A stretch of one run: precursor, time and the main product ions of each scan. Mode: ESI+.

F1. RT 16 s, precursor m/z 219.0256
84.0819/14, 98.9754/10, 119.0334/11, 121.0489/7, 136.0599/14, 148.0607/100, 149.0645/7, 160.0612/18, 185.0822/10, 202.1108/6

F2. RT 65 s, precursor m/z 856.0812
235.0571/100, 236.0619/15, 644.0110/27, 645.0169/5

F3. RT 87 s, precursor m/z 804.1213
181.0820/43, 182.0884/7, 183.0989/100, 184.1028/14, 185.1079/3, 644.0101/14

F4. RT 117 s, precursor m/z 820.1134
197.1118/6, 199.0939/100, 200.0994/19, 201.1000/7, 644.0067/32

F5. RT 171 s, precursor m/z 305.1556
94.0411/6, 122.0340/8, 123.0423/7, 137.0588/93, 138.0626/11, 151.0386/10, 181.0626/10, 305.1544/100

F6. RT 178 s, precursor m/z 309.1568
70.0663/10, 129.0242/42, 151.0382/20, 173.0509/30, 181.0491/67, 225.0757/61, 231.0671/43, 260.0646/13, 275.0920/100, 307.1141/11

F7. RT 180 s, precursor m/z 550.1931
139.0403/3, 151.0389/16, 152.0424/3, 165.0538/2, 181.0488/2, 285.0767/3, 303.0859/100, 304.0887/20

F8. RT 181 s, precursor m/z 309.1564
129.0260/38, 151.0385/25, 173.0527/25, 181.0486/73, 182.0526/12, 225.0750/71, 231.0647/38, 260.0681/17, 275.0902/100, 276.0961/12

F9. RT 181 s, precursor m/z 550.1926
147.0452/3, 151.0379/15, 152.0426/3, 181.0496/2, 193.0495/3, 303.0854/100, 304.0891/14, 435.1390/2

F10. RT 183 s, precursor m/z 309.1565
129.0253/50, 151.0383/21, 173.0513/23, 181.0489/76, 225.0744/69, 231.0642/35, 242.0584/10, 260.0668/29, 275.0907/100, 276.0943/11

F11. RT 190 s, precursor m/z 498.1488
153.0539/20, 154.0608/9, 170.0575/7, 185.0804/100, 186.0836/11, 209.0804/6, 259.0637/12, 317.0844/15, 403.0882/7, 471.1104/8

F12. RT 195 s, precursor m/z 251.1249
107.0492/6, 110.9753/13, 137.0582/9, 161.0949/6, 178.9988/8, 219.0334/8, 225.0412/10, 237.0418/6, 238.0117/7, 251.1247/100

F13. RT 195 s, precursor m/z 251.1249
84.9605/9, 130.0761/5, 137.0602/19, 141.0864/6, 147.0773/6, 160.9883/7, 163.0734/5, 193.0862/6, 237.0412/6, 251.1249/100

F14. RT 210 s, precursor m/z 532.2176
143.0329/4, 231.0653/4, 265.0853/6, 275.0908/14, 297.1119/6, 325.1073/8, 473.1437/100, 474.1464/36, 475.1495/5, 532.2169/6

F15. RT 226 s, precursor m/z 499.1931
125.0594/8, 151.0385/100, 153.0541/20, 169.0512/11, 181.0476/14, 185.0800/42, 205.0863/10, 295.0790/11, 497.2332/11, 499.1944/98

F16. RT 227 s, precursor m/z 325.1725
124.0764/4, 126.0907/5, 136.0750/42, 137.0767/5, 164.0700/100, 165.0732/9, 181.0481/5, 182.0803/12, 305.1352/3, 323.1439/12

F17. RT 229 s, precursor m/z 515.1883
137.0597/8, 181.0480/17, 182.0511/10, 267.1561/10, 291.1201/17, 445.1450/9, 451.1582/11, 513.1688/74, 513.2615/10, 515.1891/100

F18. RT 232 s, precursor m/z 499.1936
123.0435/7, 140.0679/5, 181.0485/18, 249.1128/8, 283.1517/10, 304.0919/4, 496.2248/4, 497.1857/5, 497.2336/13, 499.1926/100

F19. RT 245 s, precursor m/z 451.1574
137.0597/5, 151.0404/7, 166.0823/6, 181.0482/6, 265.1427/5, 317.0921/6, 435.2693/10, 449.1699/8, 449.2181/26, 451.1565/100

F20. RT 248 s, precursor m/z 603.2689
181.0495/9, 227.0580/31, 245.0691/53, 246.0746/7, 263.0797/48, 264.0851/8, 307.1493/10, 395.2040/8, 415.1631/100, 416.1696/22

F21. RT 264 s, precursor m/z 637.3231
343.1646/36, 344.1727/100, 345.1754/23, 346.1786/3, 468.2483/2, 469.2564/19, 470.2610/7, 512.2389/14, 513.2418/4, 637.3223/42

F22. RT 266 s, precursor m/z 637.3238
271.1443/2, 343.1651/34, 344.1728/100, 345.1761/21, 346.1789/3, 469.2566/15, 470.2606/5, 512.2397/12, 513.2443/3, 637.3228/34

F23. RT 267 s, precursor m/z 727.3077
151.0388/16, 168.1012/6, 180.1017/4, 293.1846/6, 303.0858/100, 304.0898/19, 305.0915/3, 435.1255/2

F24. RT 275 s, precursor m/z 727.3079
180.1022/13, 303.0883/100, 304.0906/11, 316.1105/10, 367.2126/11, 383.2085/9, 468.1542/9, 592.2344/10, 724.3746/11, 725.3560/9

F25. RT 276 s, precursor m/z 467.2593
151.0722/7, 156.0787/7, 180.0991/10, 251.1231/16, 309.1653/7, 351.1772/11, 407.2015/8, 449.2532/10, 465.2441/81, 467.2595/100

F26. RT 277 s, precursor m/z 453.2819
251.1254/5, 335.1472/4, 393.1919/4, 433.2187/3, 433.2567/7, 435.2769/6, 450.2202/5, 450.2472/4, 451.2644/79, 453.2812/100

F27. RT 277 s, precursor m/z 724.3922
314.1034/11, 467.1564/13, 468.1621/12, 474.2250/22, 475.2222/12, 591.2342/29, 592.2380/14, 599.3080/58, 600.3117/17, 724.3911/100

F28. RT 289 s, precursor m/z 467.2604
180.1011/7, 251.1256/8, 345.1438/100, 346.1451/9, 409.2177/7, 449.2537/9, 464.2680/9, 465.2439/67, 465.2806/45, 467.2613/64

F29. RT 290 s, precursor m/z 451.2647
123.0789/5, 125.0959/6, 333.1616/8, 335.1461/5, 335.1833/8, 430.3322/16, 431.3336/7, 433.2509/7, 449.2501/50, 451.2645/100

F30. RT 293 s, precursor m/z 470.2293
125.0953/4, 151.0721/3, 180.1010/6, 251.1244/6, 345.1436/100, 346.1466/21, 347.1523/3, 449.2475/7, 467.2586/24, 468.2692/9

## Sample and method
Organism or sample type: Homo sapiens
MS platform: maXis
Study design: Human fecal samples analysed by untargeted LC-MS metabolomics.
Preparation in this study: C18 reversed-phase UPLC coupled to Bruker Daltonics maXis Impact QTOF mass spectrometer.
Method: C18 reversed-phase UPLC, Bruker maXis Impact QTOF
Material: feces
Dataset: ONR - Human- QTOF
